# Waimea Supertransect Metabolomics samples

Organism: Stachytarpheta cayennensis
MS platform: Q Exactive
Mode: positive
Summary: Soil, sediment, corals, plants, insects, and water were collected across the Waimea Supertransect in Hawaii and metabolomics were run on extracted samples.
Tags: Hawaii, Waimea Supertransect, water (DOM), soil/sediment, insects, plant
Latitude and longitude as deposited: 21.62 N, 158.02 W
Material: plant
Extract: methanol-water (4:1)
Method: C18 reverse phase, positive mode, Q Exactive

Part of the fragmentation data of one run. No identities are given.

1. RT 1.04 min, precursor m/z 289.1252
289.1252|1.000; 90.9770|0.241; 237.9082|0.114; 220.9343|0.109; 155.0010|0.043; 180.9806|0.038; 265.9024|0.033; 219.8971|0.032; 159.0275|0.028; 136.9908|0.027; 84.9601|0.020; 130.0498|0.018; 247.8918|0.016; 186.9909|0.016; 279.0021|0.013; 143.8811|0.012; 173.0124|0.010; 242.2809|0.010; 234.2304|0.009; 214.9855|0.009; 77.9468|0.007

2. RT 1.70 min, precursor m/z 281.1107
281.1104|1.000; 183.0737|0.183; 166.0472|0.106; 165.0634|0.081; 237.9084|0.075; 84.9602|0.046; 239.9035|0.031; 216.9515|0.031; 82.9454|0.031; 208.9881|0.029; 111.8772|0.026

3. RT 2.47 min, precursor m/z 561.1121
219.0175|1.000; 143.0016|0.562; 158.9963|0.542; 98.9757|0.532; 185.0118|0.514; 201.0066|0.462; 161.0123|0.353; 347.0671|0.350; 243.0175|0.251; 515.1060|0.242; 369.0500|0.237; 182.9966|0.208; 124.9911|0.197; 237.0279|0.190; 112.9913|0.166; 203.0233|0.152; 245.0332|0.144; 170.9963|0.143; 177.0071|0.141; 261.0293|0.121; 351.0359|0.119; 497.0963|0.116; 285.0290|0.111; 84.9601|0.105; 215.0226|0.103; 140.9859|0.097; 110.9756|0.092; 116.9865|0.088

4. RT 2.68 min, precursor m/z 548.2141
350.1416|1.000; 201.1271|0.330; 132.0114|0.224; 219.1375|0.152; 229.1231|0.059; 86.0067|0.058; 512.1959|0.056; 243.0850|0.050; 230.1267|0.047; 217.1237|0.040; 332.1332|0.038; 213.1288|0.033; 245.1410|0.033; 231.1374|0.032; 105.0706|0.031; 322.7529|0.030; 214.1004|0.028; 85.0290|0.025; 109.1130|0.024; 247.1335|0.024; 454.0642|0.023; 166.2115|0.021

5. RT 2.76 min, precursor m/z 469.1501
469.1538|1.000; 405.1921|0.242; 283.1203|0.105; 387.1808|0.053; 315.1115|0.049; 451.1951|0.040; 243.7780|0.030

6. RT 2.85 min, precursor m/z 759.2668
191.0701|1.000; 209.0806|0.480; 177.0546|0.471; 159.0439|0.190; 195.0643|0.183; 149.0600|0.159; 429.1353|0.071; 400.1156|0.050; 623.0395|0.044; 402.7071|0.042; 687.3774|0.040; 720.8824|0.039; 353.1241|0.037; 274.0446|0.037

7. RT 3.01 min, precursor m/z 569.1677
271.1299|1.000; 357.1306|0.626; 327.1194|0.610; 341.1364|0.453; 270.1217|0.449; 431.1667|0.413; 523.1848|0.351; 253.1200|0.280; 415.1721|0.235; 481.1493|0.192; 211.0957|0.160; 140.0685|0.091; 212.1015|0.091; 433.1835|0.090; 335.0979|0.080; 444.6658|0.080; 566.5768|0.077; 325.3182|0.077; 249.1114|0.073; 541.8822|0.071; 196.1202|0.062; 256.1576|0.062; 135.0432|0.061

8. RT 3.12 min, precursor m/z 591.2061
591.2042|1.000; 235.0977|0.127; 175.0341|0.114; 234.1581|0.099; 233.1539|0.056; 253.1078|0.032; 545.1503|0.031; 330.7470|0.030; 587.0181|0.028; 233.0800|0.028

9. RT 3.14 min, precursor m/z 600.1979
249.1118|1.000; 231.1377|0.551; 213.1270|0.428; 122.0271|0.102; 352.1573|0.053; 159.0800|0.036; 187.0752|0.034; 219.1008|0.030; 233.1171|0.028; 85.0289|0.024; 185.1322|0.023; 211.0957|0.022

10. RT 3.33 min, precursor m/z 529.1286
529.1294|1.000; 361.0902|0.193; 217.0467|0.160; 231.0631|0.073; 317.9594|0.068; 285.1075|0.067; 346.7882|0.064; 303.1195|0.064; 217.1586|0.059; 169.1831|0.057; 207.8121|0.053

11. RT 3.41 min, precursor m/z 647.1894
647.1921|1.000; 515.1525|0.964; 455.1935|0.132; 209.0805|0.061; 149.0596|0.044; 353.0814|0.043; 473.2038|0.038; 501.1319|0.036; 166.8554|0.031; 345.0197|0.030; 91.9475|0.029; 89.9705|0.028; 80.0700|0.028; 242.0285|0.027; 100.8856|0.026

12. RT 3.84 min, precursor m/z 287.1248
269.1144|1.000; 239.1039|0.210; 287.1250|0.177

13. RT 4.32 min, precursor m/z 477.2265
459.2162|1.000; 217.1219|0.577; 253.0448|0.339; 477.2254|0.245; 441.2050|0.196; 429.2050|0.187; 447.2158|0.183; 431.2205|0.173; 221.0189|0.141; 187.1123|0.114; 413.2127|0.094; 391.1129|0.081; 355.1697|0.074; 353.1498|0.072; 199.1112|0.068; 76.9179|0.050

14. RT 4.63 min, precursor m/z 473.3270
455.3145|1.000; 95.0859|0.918; 361.2374|0.133; 203.1438|0.075; 93.0706|0.058; 473.3281|0.053; 189.1283|0.050; 219.1755|0.046; 187.1487|0.042; 135.1166|0.040; 269.1915|0.038; 409.1461|0.036; 139.0836|0.031; 77.9095|0.030

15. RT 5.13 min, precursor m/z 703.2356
321.1118|1.000; 289.0854|0.552; 199.0752|0.533; 293.1164|0.258; 261.0904|0.211; 137.0596|0.208; 291.1012|0.204; 161.0597|0.195; 233.0958|0.132; 147.0440|0.097; 323.1259|0.096; 297.1123|0.088; 278.0935|0.084; 131.0492|0.079; 290.0936|0.073; 359.1271|0.064; 259.0747|0.064; 260.0837|0.062; 451.1534|0.059; 306.0886|0.052; 231.0807|0.048; 179.0707|0.047; 265.0854|0.046; 105.0701|0.046; 322.1200|0.043; 263.1069|0.042; 119.0491|0.042; 133.0648|0.040

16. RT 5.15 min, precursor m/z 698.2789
321.1120|1.000; 199.0753|0.704; 289.0852|0.565; 381.1322|0.313; 161.0594|0.291; 137.0597|0.255; 261.0910|0.231; 291.1013|0.219; 293.1177|0.191; 451.1536|0.149; 131.0493|0.139; 133.0648|0.121; 233.0959|0.114; 297.1119|0.104; 359.1278|0.091; 179.0699|0.091; 349.1083|0.084; 323.1276|0.083; 259.0732|0.078; 290.0919|0.070; 192.2155|0.068; 259.0975|0.066; 278.0962|0.066; 147.0428|0.063; 135.8410|0.060; 322.1206|0.059; 231.0802|0.059; 174.9385|0.052

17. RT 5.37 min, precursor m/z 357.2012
357.2009|1.000; 217.0809|0.234; 90.9772|0.150; 220.9343|0.114; 231.0959|0.029; 288.9237|0.027; 339.1888|0.024; 185.0910|0.017; 287.8850|0.015; 296.2969|0.015; 292.7550|0.013; 201.0870|0.012; 252.9179|0.011; 87.9624|0.011

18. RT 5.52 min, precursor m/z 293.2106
137.0595|1.000; 109.0650|0.868; 293.2094|0.862; 151.1118|0.396; 165.1271|0.365; 95.0496|0.353; 275.1996|0.270; 81.0704|0.212; 81.0339|0.189; 79.0548|0.175; 95.0860|0.167; 105.0701|0.136; 91.0548|0.135; 83.0860|0.131; 107.0859|0.129; 90.9770|0.107; 133.1014|0.098; 93.0703|0.094; 163.1118|0.084; 119.0855|0.083; 137.0960|0.081; 121.1010|0.078; 159.1166|0.077; 131.0858|0.076; 155.1063|0.073; 145.1008|0.072; 83.0499|0.060; 123.1171|0.058

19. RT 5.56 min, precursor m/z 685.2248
137.0596|1.000; 451.1525|0.824; 161.0594|0.398; 322.1199|0.377; 483.1790|0.376; 321.1127|0.311; 289.0859|0.294; 199.0748|0.245; 419.1290|0.112; 297.1136|0.104; 436.1333|0.103; 359.1310|0.089; 265.0871|0.080; 347.1273|0.078; 307.0986|0.066; 291.1001|0.064; 133.0654|0.060; 432.8309|0.051; 187.0758|0.048; 490.3215|0.048

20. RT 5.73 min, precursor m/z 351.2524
179.1429|1.000; 351.2509|0.867; 93.0702|0.493; 81.0705|0.397; 135.1172|0.377; 121.1012|0.325; 95.0859|0.294; 277.2153|0.285; 107.0858|0.278; 79.0548|0.263; 91.0550|0.215; 133.1017|0.206; 119.0862|0.188; 161.1331|0.182; 105.0704|0.177; 151.1121|0.148; 147.1172|0.115; 159.1169|0.112; 109.1014|0.111; 149.1325|0.107; 99.0811|0.102; 259.2065|0.096; 177.1285|0.083; 145.1015|0.077; 83.0861|0.072; 175.1486|0.068; 241.1971|0.067; 83.0498|0.065

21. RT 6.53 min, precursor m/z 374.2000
351.1837|1.000; 333.1732|0.915; 374.2004|0.117; 369.1961|0.111; 333.2103|0.063; 164.0791|0.036

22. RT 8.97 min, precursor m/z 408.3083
250.1773|1.000; 81.0191|0.787; 94.0268|0.399; 266.1724|0.276; 221.1746|0.232; 164.1050|0.191; 150.0889|0.161; 178.1202|0.145; 206.1513|0.142; 136.0730|0.125; 248.1620|0.103; 192.1365|0.092; 122.0575|0.075; 108.0421|0.057; 222.0740|0.057; 236.1620|0.052; 362.3001|0.051; 95.0349|0.048; 206.1176|0.048; 310.2922|0.046; 310.2605|0.046; 406.2963|0.045; 82.8729|0.043; 200.9220|0.037

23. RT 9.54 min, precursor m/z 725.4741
495.3437|1.000; 253.1192|0.449; 725.4759|0.406; 451.3542|0.061; 495.2722|0.054; 231.1377|0.034; 143.8801|0.031; 115.9059|0.028; 459.9840|0.027

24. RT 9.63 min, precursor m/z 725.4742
725.4749|1.000; 495.3422|0.273; 253.1190|0.254; 501.4200|0.030

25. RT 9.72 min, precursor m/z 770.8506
226.9512|1.000; 158.9639|0.654; 90.9771|0.495; 362.9257|0.103; 430.9122|0.086; 294.9391|0.036; 717.0950|0.022

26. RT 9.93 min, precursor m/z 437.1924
437.1925|1.000; 310.2690|0.025; 164.9203|0.023; 196.1924|0.019; 218.0532|0.018

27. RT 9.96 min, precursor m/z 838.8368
226.9510|1.000; 158.9638|0.622; 90.9770|0.446; 362.9259|0.177; 430.9117|0.111; 294.9382|0.031; 582.0648|0.020

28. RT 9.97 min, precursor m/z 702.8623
226.9511|1.000; 158.9639|0.607; 90.9771|0.498; 362.9256|0.129; 294.9388|0.028; 430.9119|0.022

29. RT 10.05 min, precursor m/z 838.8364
226.9512|1.000; 158.9639|0.540; 90.9771|0.369; 362.9256|0.160; 430.9115|0.112; 294.9392|0.038

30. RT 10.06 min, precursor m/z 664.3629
664.3639|1.000; 215.0757|0.278; 357.2055|0.162; 286.0877|0.120; 614.3274|0.110; 246.0945|0.064; 632.3361|0.059; 646.3599|0.046; 193.0839|0.043; 656.5580|0.038; 476.2555|0.037; 90.9772|0.033; 90.1155|0.031; 221.2054|0.030; 168.0865|0.028; 168.0119|0.026; 128.9186|0.026

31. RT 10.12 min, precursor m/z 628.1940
355.0693|1.000; 285.0092|0.562; 223.0633|0.481; 299.0611|0.353; 91.0578|0.317; 225.0425|0.292; 371.1008|0.226; 359.0280|0.207; 268.9780|0.152; 281.0512|0.103; 167.0553|0.103; 429.0882|0.094; 149.0447|0.092; 227.0222|0.077; 297.0818|0.056; 373.0812|0.045; 283.0304|0.042; 341.0159|0.039; 114.0734|0.028; 303.0203|0.026; 266.9989|0.023; 239.0949|0.021

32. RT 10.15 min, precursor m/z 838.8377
226.9512|1.000; 158.9638|0.545; 90.9771|0.414; 362.9256|0.204; 430.9131|0.119; 294.9389|0.033; 691.3245|0.021

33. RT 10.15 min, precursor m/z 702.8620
226.9512|1.000; 158.9639|0.632; 90.9771|0.521; 362.9254|0.126; 294.9389|0.033; 430.9110|0.024

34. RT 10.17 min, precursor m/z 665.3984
597.4119|1.000; 90.9771|0.230; 619.3944|0.167; 346.9615|0.026; 97.9470|0.022

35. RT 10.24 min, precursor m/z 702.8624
226.9512|1.000; 158.9639|0.639; 90.9770|0.521; 362.9256|0.165; 294.9394|0.029; 430.9131|0.025

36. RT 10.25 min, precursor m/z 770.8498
226.9511|1.000; 158.9639|0.683; 90.9771|0.536; 362.9254|0.168; 430.9145|0.052; 294.9385|0.031

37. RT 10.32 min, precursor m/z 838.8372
226.9512|1.000; 158.9639|0.520; 90.9771|0.365; 362.9259|0.163; 430.9140|0.080; 294.9392|0.034

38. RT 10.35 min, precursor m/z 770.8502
226.9513|1.000; 158.9639|0.561; 90.9771|0.490; 362.9255|0.159; 430.9147|0.052; 294.9393|0.028

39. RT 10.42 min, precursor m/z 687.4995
231.1376|1.000; 203.1429|0.208; 213.1271|0.165; 161.1322|0.148; 189.1268|0.084; 185.1326|0.073; 161.0962|0.059; 131.0855|0.048; 175.0757|0.042; 145.1011|0.041; 175.1116|0.041; 157.1020|0.033; 147.0809|0.033; 171.1170|0.031; 189.0917|0.025; 135.0807|0.024; 133.1016|0.023; 203.1815|0.021; 170.1100|0.021

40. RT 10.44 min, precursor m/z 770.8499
226.9512|1.000; 158.9639|0.630; 90.9770|0.479; 362.9257|0.131; 430.9123|0.049; 294.9387|0.027

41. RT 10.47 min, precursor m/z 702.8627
226.9512|1.000; 158.9639|0.623; 90.9771|0.498; 362.9257|0.139; 294.9388|0.028; 430.9132|0.028

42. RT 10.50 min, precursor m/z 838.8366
226.9512|1.000; 158.9639|0.562; 90.9770|0.399; 362.9257|0.183; 430.9114|0.095; 294.9378|0.033; 91.9469|0.030; 415.4898|0.027; 627.1569|0.022

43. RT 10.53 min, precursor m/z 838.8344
226.9512|1.000; 158.9639|0.707; 90.9770|0.505; 362.9257|0.187; 430.9130|0.134; 294.9385|0.038; 350.0532|0.021

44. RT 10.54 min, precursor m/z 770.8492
226.9511|1.000; 158.9638|0.640; 90.9771|0.486; 362.9269|0.134; 430.9118|0.043; 294.9384|0.023

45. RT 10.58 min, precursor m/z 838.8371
226.9512|1.000; 158.9639|0.618; 90.9770|0.483; 362.9262|0.166; 430.9131|0.136; 226.9291|0.059; 502.4980|0.024; 273.9620|0.024; 236.1718|0.023; 92.1108|0.020

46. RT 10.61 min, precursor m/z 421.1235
353.1363|1.000; 142.9384|0.361; 90.9770|0.208; 80.9484|0.194; 216.9226|0.139; 158.9639|0.123; 226.9515|0.083; 321.1420|0.037; 146.9818|0.035

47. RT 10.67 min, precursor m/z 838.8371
226.9512|1.000; 158.9639|0.726; 90.9771|0.467; 362.9265|0.146; 430.9145|0.106; 556.7769|0.044; 601.5974|0.031; 547.5602|0.031; 154.8712|0.029; 85.9204|0.026; 112.8917|0.026; 128.9549|0.025

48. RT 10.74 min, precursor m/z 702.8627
226.9512|1.000; 158.9640|0.642; 90.9771|0.476; 362.9257|0.129; 294.9387|0.033; 430.9125|0.031

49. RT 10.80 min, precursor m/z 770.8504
226.9512|1.000; 158.9638|0.671; 90.9770|0.486; 362.9266|0.110; 430.9136|0.036; 466.8081|0.027; 294.9411|0.025; 124.8942|0.024; 392.9909|0.023; 346.7482|0.023; 107.8688|0.021

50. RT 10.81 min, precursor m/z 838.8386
226.9510|1.000; 158.9637|0.627; 90.9771|0.489; 362.9263|0.178; 430.9137|0.107; 834.9876|0.036; 258.1848|0.032; 270.0027|0.030

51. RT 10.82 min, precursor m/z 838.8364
226.9513|1.000; 158.9640|0.586; 90.9770|0.477; 362.9249|0.169; 430.9126|0.151; 294.9367|0.040; 345.9280|0.034; 311.7477|0.034; 257.1157|0.033; 159.8472|0.031; 78.9665|0.028
